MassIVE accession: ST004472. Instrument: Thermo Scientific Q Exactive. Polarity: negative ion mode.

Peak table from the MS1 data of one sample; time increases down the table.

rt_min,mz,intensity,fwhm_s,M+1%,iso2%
18.86,180.066,8.4e3,9,-,-
18.86,157.024,8.3e3,8,-,-
18.86,128.071,8.2e3,6,-,-
18.88,197.020,8.0e3,14,-,-
18.89,220.146,9.3e3,8,-,-
18.89,209.030,8.9e3,3,-,-
18.89,233.978,7.8e3,6,-,-
18.90,74.024,1.3e4,3,-,-
18.90,276.960,9.0e3,25,-,-
18.91,412.816,9.3e3,6,-,-
18.92,204.026,9.2e3,16,-,-
18.93,256.861,8.2e3,9,-,-
18.94,96.939,8.9e4,6,-,-
18.94,194.820,5.2e4,8,-,-
18.96,97.000,9.5e4,8,-,-
18.96,194.993,5.4e4,8,-,-
18.96,155.063,4.1e4,8,-,-
